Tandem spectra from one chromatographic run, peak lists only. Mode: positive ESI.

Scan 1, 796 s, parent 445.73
445.79,1.000
445.73,0.516
428.75,0.338
95.18,0.159
288.49,0.147
135.25,0.121
109.21,0.121
405.66,0.119
81.15,0.110
83.17,0.109
134.20,0.108
97.20,0.106
133.23,0.103
121.22,0.103

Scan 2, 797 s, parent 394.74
195.32,1.000
89.15,0.405
133.22,0.265
196.32,0.061
177.29,0.057
151.25,0.056
130.22,0.043

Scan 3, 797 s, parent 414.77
308.60,1.000
86.15,0.253
309.60,0.203
333.57,0.119
414.77,0.103
118.15,0.095
95.18,0.093
150.26,0.081
365.67,0.066
173.54,0.065
109.21,0.065
414.70,0.056
69.14,0.055
93.16,0.052

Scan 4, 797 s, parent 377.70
195.32,1.000
89.15,0.873
133.22,0.473
151.25,0.121
177.29,0.095
130.22,0.086
196.32,0.067
377.64,0.064
107.18,0.063
87.13,0.051

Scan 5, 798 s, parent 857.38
313.58,1.000
497.88,0.628
259.41,0.598
498.88,0.467
314.59,0.396
260.41,0.124
203.33,0.118
125.22,0.107
227.35,0.093
171.27,0.062
189.30,0.049
97.20,0.041

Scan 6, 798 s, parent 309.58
69.14,1.000
83.17,0.889
97.20,0.758
109.21,0.562
81.15,0.520
95.18,0.516
111.23,0.486
123.24,0.400
291.56,0.353
273.53,0.348
59.11,0.300
173.54,0.260
71.16,0.260
147.26,0.257

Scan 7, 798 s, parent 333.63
89.15,1.000
151.25,0.783
117.17,0.180
133.22,0.151
173.54,0.109
165.22,0.107
71.16,0.089
333.57,0.083
59.11,0.081
302.51,0.078
85.19,0.070
130.22,0.059
87.13,0.056
107.18,0.053

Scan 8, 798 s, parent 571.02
371.60,1.000
89.15,0.854
133.22,0.766
571.02,0.245
177.29,0.243
372.60,0.226
130.22,0.082
221.36,0.059
283.46,0.055
134.22,0.048
327.53,0.043

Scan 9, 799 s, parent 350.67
151.25,1.000
89.15,0.665
117.17,0.133
133.22,0.120
152.25,0.057
71.16,0.048
107.18,0.044
130.22,0.042

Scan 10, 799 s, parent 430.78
401.69,1.000
391.67,0.932
301.51,0.914
291.52,0.875
95.18,0.707
333.57,0.639
319.54,0.622
323.58,0.593
203.33,0.588
365.63,0.549
351.60,0.533
109.21,0.525
121.22,0.521
97.20,0.504

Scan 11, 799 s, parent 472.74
440.68,1.000
176.21,0.928
144.21,0.779
236.29,0.627
441.68,0.308
222.26,0.194
178.23,0.151
135.14,0.150
405.70,0.120
373.64,0.116
136.18,0.113
95.18,0.099
109.21,0.098
380.60,0.075

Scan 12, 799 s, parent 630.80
355.42,1.000
299.36,0.575
223.29,0.567
356.42,0.299
225.27,0.245
630.99,0.231
371.47,0.183
429.51,0.182
285.29,0.161
133.22,0.151
300.36,0.137
89.15,0.125
281.33,0.124
173.54,0.123

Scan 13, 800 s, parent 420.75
229.37,1.000
259.41,0.336
89.15,0.118
239.39,0.097
230.38,0.097
133.22,0.072
125.22,0.072
203.33,0.067
291.47,0.059
215.34,0.049
97.20,0.048
271.46,0.041

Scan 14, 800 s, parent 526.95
89.15,1.000
329.53,0.900
133.22,0.801
328.53,0.720
327.53,0.371
134.22,0.333
90.15,0.230
177.29,0.163
277.49,0.125
135.22,0.121
330.54,0.120
309.55,0.114
173.54,0.099
95.18,0.091

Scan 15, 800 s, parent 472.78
176.21,1.000
144.21,0.840
440.68,0.417
236.29,0.369
135.14,0.200
441.68,0.193
178.23,0.186
373.64,0.182
405.70,0.163
136.18,0.119
391.67,0.089
95.18,0.074
222.26,0.073
84.13,0.066

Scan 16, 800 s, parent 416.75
335.59,1.000
367.65,0.921
317.56,0.512
321.60,0.362
109.21,0.236
81.15,0.200
95.18,0.195
368.65,0.195
307.57,0.183
289.54,0.181
336.59,0.177
123.24,0.173
349.62,0.139
399.71,0.119

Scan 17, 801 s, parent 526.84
327.53,1.000
89.15,0.619
133.22,0.615
526.95,0.212
177.29,0.166
328.53,0.107
509.91,0.075
526.84,0.043

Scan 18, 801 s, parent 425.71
425.71,1.000
89.15,0.648
240.39,0.526
239.39,0.513
133.22,0.463
425.42,0.358
101.16,0.172
134.22,0.137
109.21,0.135
191.27,0.132
123.24,0.129
343.47,0.113
173.54,0.101
135.25,0.093

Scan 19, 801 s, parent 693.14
311.57,1.000
259.41,0.606
495.86,0.589
496.86,0.290
312.57,0.260
173.54,0.176
203.33,0.151
125.22,0.109
260.42,0.102
227.35,0.081
189.30,0.077
97.20,0.063
81.15,0.044
107.19,0.040

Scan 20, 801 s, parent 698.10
698.11,1.000
495.79,0.140
443.63,0.065
496.79,0.063
173.54,0.056
225.33,0.023
444.63,0.022
146.85,0.022
316.71,0.017
95.18,0.016
311.57,0.016
173.53,0.016
531.89,0.016
645.48,0.015

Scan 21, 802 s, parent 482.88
283.46,1.000
89.15,0.684
133.22,0.546
177.29,0.157
284.46,0.138
130.22,0.070
465.84,0.068
482.88,0.062
195.32,0.046
239.39,0.046

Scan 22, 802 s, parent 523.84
455.73,1.000
456.73,0.517
473.76,0.466
523.84,0.430
437.70,0.301
438.71,0.191
523.88,0.174
474.76,0.165
383.60,0.158
427.71,0.149
109.21,0.139
173.55,0.132
401.63,0.121
365.57,0.101

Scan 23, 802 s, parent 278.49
278.49,1.000
166.25,0.787
151.21,0.307
219.27,0.092
201.25,0.042

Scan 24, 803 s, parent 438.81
239.39,1.000
89.15,0.416
133.22,0.374
240.39,0.083
177.29,0.064
421.77,0.055
130.22,0.040

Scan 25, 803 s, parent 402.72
321.56,1.000
339.59,0.829
353.62,0.472
303.53,0.463
293.54,0.295
322.57,0.202
340.59,0.169
95.18,0.158
81.15,0.146
109.21,0.122
354.62,0.119
99.14,0.103
265.52,0.099
285.50,0.093

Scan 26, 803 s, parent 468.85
283.46,1.000
89.15,0.676
133.22,0.510
468.89,0.292
177.29,0.151
284.46,0.111
451.81,0.104
81.15,0.073
239.39,0.071
95.18,0.059
109.21,0.052
69.14,0.046
427.67,0.045

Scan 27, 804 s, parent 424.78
239.39,1.000
89.15,0.621
133.22,0.551
177.29,0.096
195.32,0.089
407.74,0.084
173.54,0.080
151.25,0.074
240.39,0.070
343.47,0.053
424.73,0.052
424.70,0.051

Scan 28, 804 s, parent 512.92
327.53,1.000
89.15,0.881
133.22,0.831
328.53,0.209
177.29,0.186
512.92,0.155
283.46,0.098
495.88,0.089
104.17,0.067
134.22,0.062
239.39,0.055
512.81,0.050
221.36,0.045
95.18,0.043

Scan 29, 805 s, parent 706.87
359.39,1.000
355.42,0.694
173.54,0.554
415.45,0.503
223.29,0.502
299.36,0.448
357.41,0.434
114.19,0.394
371.47,0.328
285.29,0.301
419.41,0.294
416.45,0.260
360.39,0.256
356.43,0.244

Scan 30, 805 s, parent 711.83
711.83,1.000
173.54,0.317
712.11,0.152
513.30,0.031
707.53,0.030
436.06,0.030
135.91,0.029
112.10,0.027
122.05,0.027
187.30,0.025

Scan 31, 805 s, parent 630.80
355.42,1.000
356.42,0.322
299.36,0.311
173.54,0.233
223.28,0.227
371.47,0.213
285.29,0.190
631.00,0.159
429.51,0.147
114.19,0.143
225.27,0.130
359.38,0.127
373.45,0.099
297.38,0.095

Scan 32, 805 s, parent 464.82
201.31,1.000
171.31,0.862
464.80,0.560
464.77,0.337
173.54,0.300
89.15,0.215
173.55,0.207
133.22,0.170
81.15,0.168
283.46,0.167
275.42,0.141
121.22,0.126
111.19,0.113
95.18,0.111

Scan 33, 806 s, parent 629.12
89.15,1.000
133.22,0.917
415.67,0.898
629.12,0.434
628.94,0.314
173.54,0.274
416.67,0.225
177.29,0.215
629.01,0.125
87.13,0.085
130.22,0.067
121.22,0.058
221.36,0.052
90.15,0.051

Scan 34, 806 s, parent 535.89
281.53,1.000
535.89,0.671
535.85,0.190
501.82,0.181
173.54,0.108
95.18,0.103
519.91,0.097
535.93,0.090
313.58,0.084
81.15,0.082
173.55,0.075
263.50,0.073
135.25,0.071
173.25,0.068

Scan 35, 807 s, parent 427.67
427.67,1.000
173.54,0.174
427.73,0.147
109.21,0.072
95.18,0.062
379.70,0.039
379.66,0.035
121.22,0.035
387.63,0.033
173.55,0.032
427.78,0.032
85.15,0.031
151.26,0.030
81.15,0.029

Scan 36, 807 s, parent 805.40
133.22,1.000
89.15,0.813
591.95,0.576
805.40,0.474
177.29,0.416
592.95,0.373
146.86,0.102
309.50,0.101
87.13,0.093
173.54,0.088
301.92,0.084
382.20,0.084
419.95,0.084
655.34,0.084

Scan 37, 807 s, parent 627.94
415.67,1.000
89.15,0.922
133.22,0.807
627.94,0.688
173.54,0.307
177.29,0.302
221.36,0.091
173.55,0.077
371.60,0.074
95.18,0.073
81.15,0.062
588.13,0.059
507.74,0.056
139.25,0.053

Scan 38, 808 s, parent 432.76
203.33,1.000
259.45,0.616
125.22,0.378
401.69,0.348
245.42,0.290
217.36,0.219
97.20,0.219
163.31,0.198
107.19,0.155
231.39,0.151
181.34,0.136
157.28,0.116
83.17,0.112
121.22,0.104

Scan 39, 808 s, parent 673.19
133.22,1.000
89.15,0.873
459.74,0.810
673.19,0.360
177.29,0.314
173.54,0.222
460.74,0.182
173.55,0.163
87.13,0.083
221.36,0.080
130.22,0.076
135.25,0.058
283.46,0.057
309.50,0.049

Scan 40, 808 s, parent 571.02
89.15,1.000
133.22,0.782
372.60,0.572
371.60,0.530
554.98,0.256
177.29,0.222
134.22,0.201
173.54,0.155
373.60,0.148
90.15,0.148
532.01,0.141
537.91,0.123
178.29,0.106
130.22,0.087

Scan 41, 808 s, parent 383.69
333.61,1.000
305.59,0.605
383.66,0.461
69.14,0.460
155.26,0.455
109.21,0.417
123.24,0.413
95.18,0.404
97.20,0.378
83.17,0.372
137.23,0.328
173.54,0.311
121.22,0.265
81.15,0.248

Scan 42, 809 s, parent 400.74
333.61,1.000
400.71,0.551
305.59,0.469
351.64,0.433
155.26,0.406
69.14,0.390
97.20,0.331
123.24,0.323
369.67,0.321
109.21,0.299
95.18,0.224
121.22,0.214
334.61,0.211
137.23,0.192

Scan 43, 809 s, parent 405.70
325.54,1.000
405.70,0.550
357.60,0.281
293.48,0.221
173.54,0.159
138.26,0.107
291.52,0.098
155.24,0.086
149.17,0.062
109.21,0.049
95.18,0.043
195.32,0.043

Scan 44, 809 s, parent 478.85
243.40,1.000
168.20,0.242
478.83,0.218
478.80,0.213
313.55,0.177
173.54,0.167
173.55,0.164
244.40,0.133
271.46,0.130
317.51,0.121
478.76,0.104
73.14,0.096
123.24,0.091
81.15,0.091

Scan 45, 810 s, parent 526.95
327.53,1.000
89.15,0.936
133.22,0.909
177.29,0.258
509.91,0.252
526.95,0.208
328.53,0.201
510.92,0.140
130.22,0.081
71.16,0.066
283.46,0.064
221.36,0.062
134.22,0.055
239.39,0.051

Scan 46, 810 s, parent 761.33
133.22,1.000
547.88,0.898
761.33,0.751
89.15,0.731
177.29,0.330
548.88,0.325
87.13,0.101
221.36,0.058
134.22,0.057
173.54,0.049
175.27,0.047
130.21,0.044
131.20,0.043

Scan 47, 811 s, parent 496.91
283.46,1.000
89.15,0.765
133.22,0.563
177.29,0.152
284.46,0.141
130.22,0.080
173.55,0.070
496.91,0.068
239.39,0.057
163.24,0.054
195.32,0.047

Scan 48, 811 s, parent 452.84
239.39,1.000
89.15,0.548
133.22,0.424
177.29,0.088
240.39,0.082
407.74,0.053
195.32,0.051
151.25,0.045
435.80,0.041

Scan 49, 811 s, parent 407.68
407.68,1.000
195.32,0.690
89.15,0.300
133.22,0.182
69.14,0.150
173.54,0.100
237.36,0.094
265.42,0.085
199.31,0.083
281.43,0.071
389.67,0.068
109.21,0.052
177.29,0.036
83.17,0.034

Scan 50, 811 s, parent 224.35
114.08,1.000
142.10,0.517
155.14,0.205
224.35,0.178
183.17,0.173
160.13,0.169
132.11,0.168
57.00,0.115
93.16,0.112
98.07,0.103
201.17,0.076
156.13,0.070
165.22,0.067
178.13,0.059

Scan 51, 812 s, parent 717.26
89.15,1.000
133.22,0.908
503.81,0.622
717.27,0.387
177.29,0.253
504.81,0.201
87.13,0.112
130.22,0.091
221.36,0.060
134.22,0.048
283.46,0.045

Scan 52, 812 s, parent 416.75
335.59,1.000
367.65,0.860
321.60,0.841
317.56,0.822
353.62,0.716
95.18,0.526
81.15,0.450
289.54,0.437
109.21,0.316
307.57,0.264
123.24,0.231
173.54,0.224
368.65,0.198
83.17,0.174

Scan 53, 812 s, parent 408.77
195.32,1.000
89.15,0.436
133.22,0.282
196.32,0.085
408.69,0.068
177.29,0.066
173.54,0.062
151.25,0.059

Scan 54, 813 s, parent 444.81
444.78,1.000
203.33,0.328
109.21,0.277
395.71,0.269
345.62,0.230
377.68,0.211
363.65,0.207
123.24,0.200
95.18,0.168
97.20,0.133
81.15,0.131
83.17,0.123
349.66,0.117
367.68,0.117

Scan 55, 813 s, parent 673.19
133.22,1.000
89.15,0.968
459.74,0.859
673.19,0.440
177.29,0.299
460.74,0.196
130.22,0.103
87.13,0.066
134.22,0.058
221.36,0.054
415.67,0.046
173.54,0.045

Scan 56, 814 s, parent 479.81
479.81,1.000
431.71,0.363
263.50,0.301
173.54,0.279
213.31,0.248
245.47,0.173
479.77,0.170
295.56,0.162
229.37,0.149
170.20,0.138
230.37,0.117
89.15,0.114
83.17,0.114
109.21,0.111

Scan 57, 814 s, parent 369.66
369.79,1.000
369.66,0.457
319.58,0.395
114.20,0.194
324.65,0.169
369.75,0.164
320.58,0.112
282.56,0.111
369.63,0.095
221.37,0.089
310.62,0.085
131.25,0.085
146.85,0.081
95.18,0.074

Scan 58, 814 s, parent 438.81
239.39,1.000
89.15,0.611
133.22,0.539
421.77,0.185
177.29,0.088
240.39,0.080
130.22,0.062
71.16,0.050
151.25,0.050
195.32,0.042

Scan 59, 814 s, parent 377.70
89.15,1.000
195.32,0.582
133.22,0.445
71.16,0.247
151.25,0.167
85.19,0.158
117.17,0.111
179.27,0.105
377.70,0.100
177.29,0.073
196.32,0.066
377.64,0.066
173.55,0.055
345.62,0.049

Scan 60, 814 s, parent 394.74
195.32,1.000
89.15,0.646
133.22,0.361
377.70,0.309
71.16,0.089
151.25,0.080
196.32,0.080
177.29,0.078
378.70,0.077
130.22,0.056
85.19,0.052
107.18,0.044

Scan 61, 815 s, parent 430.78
381.68,1.000
349.62,0.927
335.63,0.544
331.59,0.475
95.18,0.349
321.60,0.318
81.15,0.307
363.65,0.289
123.24,0.272
109.21,0.269
382.68,0.254
413.74,0.208
303.57,0.188
187.32,0.183

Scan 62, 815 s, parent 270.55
270.55,1.000
270.58,0.730
71.16,0.265
158.31,0.256
57.13,0.211
230.48,0.198
253.37,0.081
173.54,0.066
146.85,0.052
58.12,0.052
158.35,0.051
145.15,0.039
216.99,0.038
225.35,0.037

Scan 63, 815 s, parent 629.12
415.67,1.000
89.15,0.859
133.22,0.825
629.12,0.470
177.29,0.265
416.67,0.229
130.22,0.079
221.36,0.052
371.60,0.050
87.13,0.048
134.22,0.046
327.53,0.044

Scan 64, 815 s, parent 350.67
89.15,1.000
151.25,0.929
333.63,0.298
133.22,0.263
71.16,0.238
85.19,0.146
334.64,0.072
152.25,0.049
107.18,0.047
130.22,0.042

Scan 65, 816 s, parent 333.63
89.15,1.000
151.25,0.519
71.16,0.301
85.19,0.216
133.22,0.214
130.22,0.099
173.54,0.065

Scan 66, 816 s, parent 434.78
243.40,1.000
273.44,0.244
285.49,0.138
244.40,0.125
143.21,0.088
229.37,0.084
139.25,0.074
434.73,0.067
299.52,0.053
121.22,0.047
217.36,0.046
71.16,0.045
89.15,0.043
69.14,0.041

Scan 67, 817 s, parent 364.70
151.25,1.000
89.15,0.612
333.61,0.141
173.55,0.131
133.22,0.125
71.16,0.090
152.25,0.079
173.54,0.070
73.10,0.052
85.19,0.048
333.57,0.047
109.21,0.045
95.18,0.044
90.15,0.042

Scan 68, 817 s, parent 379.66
195.32,1.000
347.60,0.590
89.15,0.562
173.54,0.491
133.22,0.378
319.58,0.321
263.46,0.315
363.67,0.150
348.61,0.135
320.58,0.116
151.25,0.087
123.24,0.063
109.21,0.063
69.14,0.063

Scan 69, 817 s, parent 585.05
371.60,1.000
133.22,0.696
89.15,0.689
585.05,0.267
372.60,0.224
177.29,0.223
130.22,0.076
327.53,0.053
173.54,0.053
221.36,0.047
283.46,0.043
134.22,0.042

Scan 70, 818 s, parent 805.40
173.55,1.000
133.22,0.811
89.15,0.667
591.94,0.633
805.40,0.361
173.54,0.353
177.29,0.329
592.95,0.190
557.55,0.156
173.52,0.141
133.22,0.140
237.80,0.134
663.77,0.133
188.44,0.133

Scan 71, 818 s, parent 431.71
241.42,1.000
350.62,0.587
382.68,0.551
81.15,0.434
95.18,0.389
332.60,0.359
109.21,0.333
83.17,0.308
173.54,0.288
245.47,0.273
69.14,0.267
123.24,0.260
263.50,0.246
336.63,0.219

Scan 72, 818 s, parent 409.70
195.32,1.000
89.15,0.730
409.70,0.680
196.32,0.486
133.22,0.358
173.54,0.294
90.15,0.121
173.55,0.112
377.68,0.086
121.22,0.084
69.14,0.077
109.21,0.070
151.25,0.069
134.22,0.067

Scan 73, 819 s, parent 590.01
590.01,1.000
589.96,0.157
590.14,0.043
146.85,0.035
173.54,0.034
81.15,0.031
146.85,0.030
83.08,0.026
566.10,0.026
396.65,0.025
215.35,0.025
241.21,0.025
109.21,0.024
363.71,0.024

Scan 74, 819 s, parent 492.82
492.82,1.000
173.54,0.805
492.86,0.629
224.35,0.588
432.74,0.385
157.24,0.270
229.37,0.243
95.18,0.210
85.15,0.186
99.14,0.177
69.14,0.172
164.27,0.171
161.29,0.156
461.78,0.152

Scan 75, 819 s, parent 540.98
327.53,1.000
133.22,0.567
89.15,0.535
328.53,0.206
177.29,0.159
540.98,0.151
130.22,0.055
283.46,0.048
134.22,0.041

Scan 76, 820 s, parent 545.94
545.94,1.000
545.89,0.164
167.27,0.049
291.52,0.039
277.49,0.037
545.84,0.037
173.54,0.032
133.23,0.030
83.17,0.029
95.14,0.027
121.22,0.026
263.46,0.025
89.15,0.024
123.24,0.023

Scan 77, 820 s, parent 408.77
195.32,1.000
89.15,0.450
133.22,0.272
196.32,0.074
151.25,0.054
177.29,0.051
130.22,0.051

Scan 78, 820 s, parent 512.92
327.53,1.000
133.22,0.787
89.15,0.778
328.53,0.240
177.29,0.190
512.92,0.145
283.46,0.096
495.88,0.082
173.55,0.072
134.22,0.067
496.88,0.056
512.81,0.041
221.36,0.040

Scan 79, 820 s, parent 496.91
283.46,1.000
89.15,0.534
133.22,0.427
177.29,0.147
284.46,0.144
496.91,0.057
130.22,0.049

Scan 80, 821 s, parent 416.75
335.59,1.000
353.62,0.635
317.56,0.390
367.65,0.340
336.60,0.240
307.57,0.201
354.62,0.170
95.18,0.138
81.15,0.136
109.21,0.111
368.65,0.098
173.55,0.095
123.24,0.083
121.22,0.072

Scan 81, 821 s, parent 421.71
421.71,1.000
195.32,0.222
89.15,0.175
173.54,0.172
133.22,0.110
87.13,0.078
109.21,0.063
95.14,0.060
239.39,0.055
95.18,0.046
169.25,0.040
71.16,0.033
421.74,0.031
83.17,0.028

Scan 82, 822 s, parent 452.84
239.39,1.000
89.15,0.386
133.22,0.334
240.39,0.082
177.29,0.059

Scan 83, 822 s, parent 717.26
89.15,1.000
133.22,0.817
503.81,0.564
717.27,0.336
177.29,0.250
504.81,0.150
87.13,0.121
221.36,0.066
134.22,0.055
131.20,0.044

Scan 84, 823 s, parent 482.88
283.46,1.000
89.15,0.595
133.22,0.520
177.29,0.163
284.46,0.138
482.88,0.061
130.22,0.054
465.84,0.047
239.39,0.045
195.32,0.041

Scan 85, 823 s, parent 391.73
195.32,1.000
89.15,0.956
133.22,0.477
151.25,0.120
196.32,0.107
177.29,0.076
107.18,0.064
130.22,0.047
173.54,0.047
71.16,0.043
391.67,0.041

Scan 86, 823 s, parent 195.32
89.15,1.000
133.22,0.259
173.55,0.222
173.54,0.203
195.32,0.153
154.28,0.085
130.21,0.062
107.18,0.049
107.13,0.044
173.56,0.043
177.29,0.043
124.63,0.040

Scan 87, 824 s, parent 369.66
369.66,1.000
369.79,0.180
369.61,0.113
324.65,0.043
369.75,0.018
173.54,0.016
143.04,0.011
177.27,0.011
71.16,0.010
127.47,0.010
82.05,0.010
97.87,0.010
294.86,0.010
75.99,0.010

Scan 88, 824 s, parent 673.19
89.15,1.000
133.22,0.977
459.74,0.890
673.19,0.459
177.29,0.348
460.74,0.200
130.22,0.102
87.13,0.070
221.36,0.068
134.22,0.062
173.54,0.055
283.46,0.049
131.20,0.040

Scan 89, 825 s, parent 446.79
217.36,1.000
259.45,0.834
415.72,0.667
245.42,0.436
231.39,0.415
139.25,0.399
121.22,0.303
203.33,0.296
429.75,0.210
273.48,0.206
163.31,0.204
81.15,0.173
181.34,0.169
199.33,0.161

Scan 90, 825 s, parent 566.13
282.56,1.000
310.62,0.899
566.13,0.680
299.60,0.362
309.63,0.349
327.66,0.334
281.57,0.302
283.56,0.220
311.62,0.190
173.54,0.100
328.67,0.100
565.93,0.073
300.61,0.060

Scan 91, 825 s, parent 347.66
89.15,1.000
151.25,0.864
133.22,0.115
113.17,0.103
107.18,0.090
173.55,0.068
130.22,0.057
81.15,0.048
71.16,0.048
60.36,0.042
347.58,0.041
61.41,0.040

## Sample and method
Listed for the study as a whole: Synechococcus, environmental samples
MS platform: Orbitrap ID-X
Study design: Interlaboratory comparison of LC-MS analysis of marine dissolved organic matter and algal extracts. Samples include algal extracts (A), a mixture (M), and dilutions/mixtures thereof, with blanks and QC mixes measured in triplicate in positive mode.
Sample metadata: method: Orbitrap ID-X, positive mode, MS2; extract: PPL solid-phase extraction
Data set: DOM Interlab-LCMS 2021 - lab13
